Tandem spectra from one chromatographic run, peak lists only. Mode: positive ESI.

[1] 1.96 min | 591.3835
591.3813:100%; 589.4978:1%; 533.3425:3%; 533.2761:1%; 532.2708:1%; 531.3182:1%
531.1946:1%; 531.1559:1%; 492.2373:7%; 491.2332:2%; 436.1714:24%; 435.1661:14%
380.1147:1%; 379.1104:1%; 230.0052:1%; 229.0015:6%; 183.0411:2%; 102.1278:1%
101.1088:1%; 100.1102:1%; 88.1133:1%; 59.0638:1%

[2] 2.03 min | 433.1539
433.1531:100%; 416.2195:1%; 377.0898:21%; 335.1761:8%; 321.0275:12%; 279.1135:5%
271.2061:4%; 244.9957:6%; 243.1752:1%; 241.0626:1%; 223.0523:7%; 215.1415:3%
205.0414:1%; 193.0407:1%; 163.0152:1%; 159.0785:1%; 147.1163:5%; 147.0192:1%
83.0492:1%; 57.0729:1%

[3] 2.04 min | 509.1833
509.1859:100%; 492.2248:14%; 491.3786:1%; 491.2205:1%; 453.1241:25%; 436.1662:5%
435.1588:2%; 435.1389:2%; 397.0637:10%; 380.0977:6%; 379.0991:3%; 335.1800:3%
323.0324:2%; 321.0259:6%; 279.1125:3%; 271.2059:2%; 241.0590:2%; 223.0540:11%
205.0406:2%; 184.0773:2%; 159.0820:2%; 104.1065:4%

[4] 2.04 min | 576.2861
531.2737:100%; 433.1547:6%; 411.1792:8%; 397.1996:18%; 307.1183:5%; 263.1276:18%
235.1478:3%; 133.0654:10%; 119.0860:43%; 88.1132:14%; 88.0762:3%

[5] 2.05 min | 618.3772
531.2734:100%; 411.1790:8%; 397.2009:17%; 307.1181:6%; 263.1276:11%; 235.1490:2%
133.0652:7%; 119.0861:28%; 88.1133:84%; 88.0768:13%

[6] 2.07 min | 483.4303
466.3823:61%; 284.1786:93%; 283.1749:100%; 240.1529:2%; 239.1479:4%; 195.1238:4%
178.1152:8%; 177.1119:17%; 134.0903:8%; 133.0858:29%; 90.0642:3%; 89.0611:22%

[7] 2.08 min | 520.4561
520.4559:100%; 503.2552:69%; 447.1941:24%; 421.3519:2%; 391.1298:1%; 369.1804:3%
313.1188:12%; 283.1083:2%; 257.0588:2%; 239.1499:2%; 227.0471:2%; 184.0746:3%
100.1128:17%

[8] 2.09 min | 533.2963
488.2338:7%; 474.2649:15%; 473.2610:6%; 413.1869:16%; 412.1779:14%; 399.2048:8%
398.2076:3%; 309.1303:4%; 308.1233:9%; 265.1334:4%; 264.1340:5%; 263.1270:11%
243.1007:4%; 237.1597:10%; 235.1475:3%; 135.0723:9%; 134.0679:9%; 133.0656:25%
121.0936:10%; 120.0904:46%; 119.0854:100%; 117.0690:3%

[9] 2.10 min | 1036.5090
1036.5038:31%; 548.2997:41%; 531.2731:100%; 411.1803:4%; 397.2014:6%; 307.1185:2%
263.1283:2%; 119.0862:4%

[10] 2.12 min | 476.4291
476.4284:100%; 459.2660:6%; 416.2523:4%; 415.2496:1%; 393.2205:1%; 377.3160:3%
356.2527:7%; 356.2225:17%; 355.2550:1%; 355.2143:6%; 296.1972:52%; 295.1953:24%
195.1216:2%; 100.1125:26%; 83.0883:2%

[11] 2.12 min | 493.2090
493.2161:2%; 476.3830:3%; 433.1522:100%; 377.0907:41%; 335.1766:25%; 321.0277:23%
279.1155:15%; 271.2054:12%; 243.1742:3%; 223.0515:12%; 215.1418:8%; 213.1623:3%
193.0395:3%

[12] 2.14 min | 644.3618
644.3553:100%; 627.4447:4%; 603.2361:2%; 603.2164:12%; 584.3101:6%; 584.2866:6%
584.2400:3%; 546.3657:1%; 531.2711:36%; 459.2844:8%; 435.3711:4%; 411.1841:4%
397.1998:8%; 279.1300:1%; 279.1164:1%; 243.0924:3%; 177.1038:2%; 119.0845:12%
114.0890:1%; 111.0915:2%; 104.1075:2%; 89.0601:1%

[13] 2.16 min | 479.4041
479.4009:100%; 462.2924:3%; 461.3931:7%; 443.4238:4%; 443.3644:8%; 443.3183:2%
419.3053:2%; 419.2373:3%; 419.1911:6%; 378.2103:11%; 359.2567:5%; 359.2078:19%
317.2010:6%; 299.1913:85%; 295.1899:2%; 103.0885:4%; 102.1285:2%; 100.1121:5%
84.0819:2%; 59.0631:9%

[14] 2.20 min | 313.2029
313.2069:12%; 295.1944:100%; 239.0678:4%; 214.1589:2%; 205.0850:20%; 149.0237:49%
91.0544:44%

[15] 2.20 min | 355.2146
355.2170:11%; 295.1938:100%

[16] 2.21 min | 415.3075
355.2151:22%; 295.1945:100%

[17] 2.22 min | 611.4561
594.4780:7%; 576.4698:8%; 558.4553:3%; 553.2514:3%; 551.4327:96%; 524.3688:3%
355.2152:5%; 295.1937:100%

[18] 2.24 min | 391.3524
391.3563:56%; 349.2411:2%; 349.2014:8%; 279.1504:5%; 167.0358:6%; 149.0220:100%
121.0288:3%; 113.1348:5%; 71.0881:4%; 59.0639:22%

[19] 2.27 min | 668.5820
668.5785:100%; 666.4272:1%; 651.3134:10%; 615.4826:3%; 608.4664:1%; 608.4393:3%
608.4088:1%; 608.3411:4%; 608.2802:1%; 595.2508:3%; 569.3266:1%; 567.4003:1%
546.3481:1%; 540.3162:2%; 537.4140:1%; 497.4260:1%; 489.1988:1%; 441.3250:1%
413.2809:1%; 371.2194:1%; 281.2413:1%; 100.1124:19%

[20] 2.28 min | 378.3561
378.3555:49%; 361.2848:3%; 319.2010:2%; 318.1830:2%; 279.2363:3%; 279.1738:2%
279.0926:100%; 257.9659:13%; 256.9581:4%; 201.0452:5%; 151.0955:6%; 100.1121:15%

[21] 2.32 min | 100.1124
100.1142:60%; 83.0877:72%; 55.0579:100%; 53.0423:4%

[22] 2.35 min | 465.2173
448.1224:3%; 405.2412:6%; 405.2199:8%; 361.2113:3%; 361.1980:7%; 331.1751:3%
331.1464:100%; 313.1369:9%; 281.1070:13%; 259.0107:5%; 251.1373:6%; 237.1664:27%
235.1462:92%; 223.1460:22%; 220.1256:43%; 208.1263:3%; 205.1037:4%; 197.0769:13%
195.1238:3%; 128.0634:2%; 119.0848:14%; 116.0601:2%

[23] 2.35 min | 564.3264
564.3240:100%; 562.5284:1%; 547.4211:3%; 546.3539:2%; 529.4229:3%; 523.1904:4%
505.2519:9%; 493.4073:1%; 465.2175:10%; 331.1449:39%; 313.1302:1%; 299.1204:1%
284.1822:1%; 251.1394:2%; 237.1617:5%; 235.1474:31%; 225.0644:1%; 223.1449:6%
220.1239:6%; 119.0873:1%; 104.1083:3%; 100.1136:4%

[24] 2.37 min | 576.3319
576.3301:100%; 546.3525:2%; 531.2728:81%; 487.2740:2%; 411.1744:6%; 397.1975:11%
307.1146:4%; 263.1278:10%; 243.1003:2%; 133.0634:5%; 119.0857:26%

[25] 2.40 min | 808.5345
808.5403:60%; 748.3458:3%; 547.3561:53%; 546.3525:100%; 543.3406:6%; 524.3649:2%
488.2803:10%; 487.2775:21%; 341.3076:2%; 104.1070:4%

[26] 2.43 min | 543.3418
543.3427:100%; 513.8105:4%; 513.7918:1%; 506.3576:12%; 506.2938:4%; 504.7957:5%
503.2452:4%; 487.2194:1%; 484.2502:6%; 483.2971:2%; 483.2000:4%; 483.1730:1%
472.4031:5%; 447.2144:1%; 341.3015:6%; 321.2376:1%; 319.2321:2%; 301.2129:1%
290.9361:1%; 162.9476:1%; 104.1095:7%; 86.0973:2%

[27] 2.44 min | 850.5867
850.5894:100%; 568.3395:8%; 546.3522:52%; 487.2805:10%; 465.2356:15%

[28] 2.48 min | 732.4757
732.4711:100%; 673.4473:3%; 673.4100:10%; 673.3858:15%; 672.4248:12%; 672.3105:7%
613.3525:2%; 549.4323:1%; 549.4105:9%; 547.3300:8%; 523.2120:4%; 489.3433:7%
467.1654:3%; 184.0719:2%; 133.0832:1%; 96.0788:1%

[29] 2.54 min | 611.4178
611.4130:100%; 594.4812:9%; 576.4561:19%; 558.4561:4%; 551.2318:2%; 551.1987:2%
526.2849:5%; 510.3093:3%; 504.4152:1%; 491.3615:1%; 280.2351:1%; 279.2324:8%
219.1797:2%; 179.1461:1%

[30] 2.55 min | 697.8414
697.8441:17%; 660.2835:3%; 659.2814:100%; 638.3073:27%; 637.3021:78%; 582.2393:7%
581.2400:29%; 525.1802:7%; 100.1131:6%

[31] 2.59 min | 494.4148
494.4108:63%; 477.4274:8%; 477.3914:100%; 459.3804:60%; 441.3742:58%; 435.2778:30%
431.3900:30%; 423.3633:12%; 417.3919:2%; 417.3674:5%; 365.1739:2%; 363.3166:4%
343.2668:6%; 331.2611:2%; 329.2502:6%; 321.1869:2%; 315.2739:8%; 235.2101:5%
119.0870:5%; 97.0660:3%

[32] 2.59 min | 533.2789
533.2792:100%; 473.2278:1%; 473.2021:1%; 413.1902:6%; 412.1698:1%; 399.2036:4%
398.2146:1%; 398.1967:1%; 309.1206:4%; 308.1110:3%; 265.1321:4%; 264.1327:4%
263.1277:4%; 245.1105:2%; 244.1059:2%; 237.1588:1%; 135.0796:2%; 134.0652:4%
133.0656:7%; 121.0918:4%; 120.0899:17%; 119.0857:33%

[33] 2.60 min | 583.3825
583.3827:77%; 581.5480:2%; 566.3658:3%; 527.2052:2%; 527.1792:7%; 395.0919:2%
338.0265:2%; 219.1742:100%; 203.1407:2%; 163.1099:3%

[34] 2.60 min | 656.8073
656.8077:25%; 654.3292:9%; 648.2958:3%; 640.3162:9%; 639.3084:100%; 638.3054:4%
637.3016:82%; 584.2466:3%; 583.2485:36%; 582.2454:11%; 581.2428:30%; 527.1833:8%
526.1818:5%; 525.1763:7%; 393.0822:3%; 337.0230:3%

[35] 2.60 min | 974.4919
974.4833:46%; 659.2913:11%; 659.2678:6%; 657.3547:3%; 657.3284:3%; 656.3343:13%
655.3289:23%; 654.3578:3%; 654.3303:17%; 641.3114:4%; 640.3098:26%; 639.3115:70%
638.3039:100%; 637.3019:83%; 584.2570:2%; 583.2515:7%; 583.2332:3%; 582.2460:15%
581.2485:9%; 581.2265:5%; 526.1717:3%; 525.1912:2%

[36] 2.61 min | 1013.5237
1013.5141:36%; 974.9256:6%; 737.4143:3%; 736.4076:98%; 654.3297:25%; 638.3036:4%
637.3036:100%; 581.2437:12%; 100.1130:3%

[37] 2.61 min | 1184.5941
1184.5934:43%; 654.3317:3%; 637.3035:9%; 548.2993:10%; 531.2728:100%; 411.1797:3%
397.2008:5%; 119.0857:3%

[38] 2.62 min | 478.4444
478.4485:100%; 461.3552:15%; 460.3750:46%; 460.1985:20%; 443.3472:65%; 418.2149:10%
418.1902:14%; 100.1123:2%; 88.1131:97%; 88.0769:18%

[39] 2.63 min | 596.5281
579.4958:28%; 578.4869:18%; 561.5172:9%; 561.4831:100%; 560.4715:15%; 543.4697:38%
536.3603:8%; 525.4648:18%; 497.2734:7%; 403.3525:12%; 320.2069:8%; 319.1697:4%
281.2425:5%; 279.2402:6%; 223.1735:4%; 217.1798:17%; 199.1729:4%; 184.0700:5%
181.1583:5%; 133.0906:5%; 100.1123:40%; 83.0886:6%

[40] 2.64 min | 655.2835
638.3055:100%; 637.3031:6%; 582.2441:34%; 581.2416:10%; 526.1825:10%; 525.1794:4%
394.0891:2%; 393.0860:2%; 337.0234:2%

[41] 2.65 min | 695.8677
695.8745:9%; 687.2887:3%; 657.2761:2%; 655.3370:25%; 654.3289:37%; 638.3070:85%
637.3026:100%; 582.2482:24%; 581.2402:37%; 526.1830:6%; 525.1775:8%; 393.0863:3%
337.0253:2%; 100.1131:10%; 59.0635:9%

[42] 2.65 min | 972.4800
972.4762:25%; 654.3298:29%; 638.3090:3%; 637.3033:100%; 581.2393:13%

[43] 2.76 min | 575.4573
557.4537:89%; 539.4653:15%; 539.4440:6%; 539.4177:12%; 531.2595:31%; 515.3224:11%
513.3027:8%; 461.3719:7%; 447.3429:14%; 433.1551:100%; 411.1490:10%; 389.3410:10%
377.0877:60%; 321.0334:6%; 279.2307:8%; 155.1041:8%; 119.0845:5%; 100.1138:5%
59.0607:5%

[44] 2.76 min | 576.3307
576.3310:53%; 531.2741:100%; 411.1790:6%; 397.2012:13%; 307.1175:4%; 263.1285:11%
235.1498:2%; 133.0652:6%; 119.0864:30%

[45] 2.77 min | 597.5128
597.5193:100%; 579.4958:54%; 562.4894:48%; 561.4938:9%; 561.4771:11%; 544.4843:8%
543.4655:9%; 537.2838:14%; 537.2662:13%; 455.1386:10%; 449.3982:7%; 404.3559:49%
403.3652:8%; 317.2701:20%; 299.2610:14%; 281.2480:36%; 263.2374:13%; 217.1789:8%
137.0605:7%; 101.1155:6%; 100.1140:18%; 59.0624:11%

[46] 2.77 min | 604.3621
604.3670:100%; 559.3110:5%; 546.3467:2%; 544.3740:1%; 531.2781:15%; 519.3995:1%
519.3481:1%; 323.2791:2%; 263.1245:2%; 119.0866:5%; 74.0973:27%

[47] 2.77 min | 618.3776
531.2714:100%; 411.1917:2%; 411.1734:4%; 397.1976:13%; 307.1153:4%; 263.1262:8%
133.0639:4%; 119.0856:18%; 88.1132:48%; 88.0767:18%

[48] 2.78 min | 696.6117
696.6119:100%; 694.1347:1%; 637.2947:1%; 636.4574:5%; 636.4088:1%; 636.3757:1%
597.5112:2%; 581.5394:2%; 579.5307:1%; 561.4921:1%; 317.2669:3%; 309.2791:1%
299.2610:1%; 281.2489:3%; 263.2344:1%; 100.1135:12%; 83.0875:1%; 59.0646:1%

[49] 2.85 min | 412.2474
412.2443:100%; 354.2131:2%; 325.2732:3%; 133.0637:4%; 100.1132:87%; 83.0883:11%
55.0572:5%

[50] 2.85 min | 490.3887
490.3920:100%; 447.2895:14%; 432.2175:1%; 430.2552:6%; 405.2586:5%; 391.2807:5%
167.1155:2%; 100.1139:58%; 88.1137:3%; 88.0720:2%; 83.0861:4%

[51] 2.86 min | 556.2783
556.2745:7%; 539.2546:100%; 483.1875:12%; 373.0925:5%; 371.1003:4%; 357.0728:3%
356.0714:3%; 268.9929:3%; 253.1203:3%; 231.0797:5%; 175.0157:5%; 159.0791:20%
131.0852:2%; 107.0504:3%

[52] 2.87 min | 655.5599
655.5573:82%; 638.3022:100%; 582.2450:26%; 581.2415:3%; 526.1823:8%; 525.1779:3%
59.0623:11%

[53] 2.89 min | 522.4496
522.4439:96%; 505.4190:100%; 504.4155:5%; 504.3396:6%; 487.4154:47%; 469.4023:51%
468.3920:3%; 451.3851:4%; 407.3190:3%; 403.3573:4%; 393.3000:4%; 392.3511:3%
385.3123:3%; 379.3022:4%; 377.3286:4%; 371.2954:3%; 359.3032:5%; 277.1821:4%
273.1825:3%; 251.2002:3%; 184.0728:12%; 100.1131:6%

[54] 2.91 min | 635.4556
635.4567:100%; 618.4297:1%; 599.4548:1%; 575.3429:1%; 575.2192:1%; 572.3597:1%
553.2540:13%; 536.3159:1%; 536.2799:1%; 515.3337:1%; 419.1864:1%; 355.2145:17%
353.2020:1%; 337.2074:2%; 119.0835:1%; 97.0761:1%; 59.0631:2%

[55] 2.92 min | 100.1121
100.1144:66%; 83.0879:76%; 55.0578:100%; 53.0412:4%

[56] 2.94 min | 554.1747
554.1730:28%; 537.4338:3%; 537.2016:2%; 537.1459:9%; 519.1318:4%; 445.1200:3%
429.0815:3%; 420.1923:7%; 419.1900:3%; 371.1016:100%; 355.0688:68%; 341.0231:4%
297.0792:6%; 281.0507:22%; 266.9993:18%; 223.0640:25%; 207.0314:9%

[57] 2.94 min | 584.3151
584.3093:100%; 567.4513:9%; 549.4424:32%; 539.2537:65%; 539.2374:22%; 497.2845:28%
485.4329:11%; 483.2027:11%; 373.0991:6%; 371.2299:9%; 351.2023:10%; 351.1819:21%
220.1720:6%; 219.1729:11%; 201.1292:5%; 183.1140:7%; 175.0194:10%; 173.1343:8%
171.1186:6%; 159.0809:17%; 133.0638:6%; 100.1136:18%

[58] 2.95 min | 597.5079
597.5110:93%; 580.4972:34%; 579.4913:92%; 562.4872:100%; 561.4766:34%; 544.4752:14%
537.3226:10%; 537.2808:31%; 537.2629:16%; 526.4549:7%; 493.2448:10%; 455.1373:30%
419.3871:9%; 403.2118:17%; 317.2698:34%; 299.2610:8%; 281.2484:60%; 269.1428:7%
263.2310:11%; 245.2254:9%; 219.1740:10%; 59.0643:9%

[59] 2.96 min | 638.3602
638.3526:100%; 621.3051:7%; 582.2449:20%; 581.2486:2%; 578.3157:2%; 578.1855:6%
575.4614:5%; 553.2878:2%; 553.2565:7%; 553.2398:4%; 539.2548:3%; 539.2268:2%
526.2080:2%; 526.1786:3%; 483.1841:4%; 445.3678:3%; 394.1033:2%; 353.1791:2%
175.0136:1%; 159.0799:2%; 101.1127:1%; 100.1135:23%

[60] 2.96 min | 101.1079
101.1107:100%; 84.0908:25%; 83.0844:4%; 60.0468:2%; 59.0638:24%; 56.0607:22%
55.0567:17%

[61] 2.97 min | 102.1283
102.1275:100%; 74.0982:6%; 72.0833:2%; 60.0828:15%; 60.0465:63%; 58.0677:9%

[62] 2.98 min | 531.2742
531.2723:100%; 411.1807:7%; 397.1992:9%; 307.1163:5%; 279.1197:1%; 263.1270:8%
243.1008:2%; 237.1618:1%; 235.1469:3%; 135.0789:1%; 133.0645:10%; 119.0854:52%

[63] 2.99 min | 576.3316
576.3285:50%; 531.2722:100%; 411.1787:6%; 397.1982:10%; 307.1155:4%; 263.1258:10%
235.1482:3%; 133.0635:6%; 119.0854:28%

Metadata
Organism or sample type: Homo sapiens
Study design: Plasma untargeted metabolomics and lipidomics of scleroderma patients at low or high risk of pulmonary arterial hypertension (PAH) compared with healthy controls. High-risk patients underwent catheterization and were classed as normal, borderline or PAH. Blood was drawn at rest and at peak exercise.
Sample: clinical group: scleroderma with PAH; method: reversed-phase LC-MS, positive mode, QTOF; treatment: peak exercise; material: plasma
Data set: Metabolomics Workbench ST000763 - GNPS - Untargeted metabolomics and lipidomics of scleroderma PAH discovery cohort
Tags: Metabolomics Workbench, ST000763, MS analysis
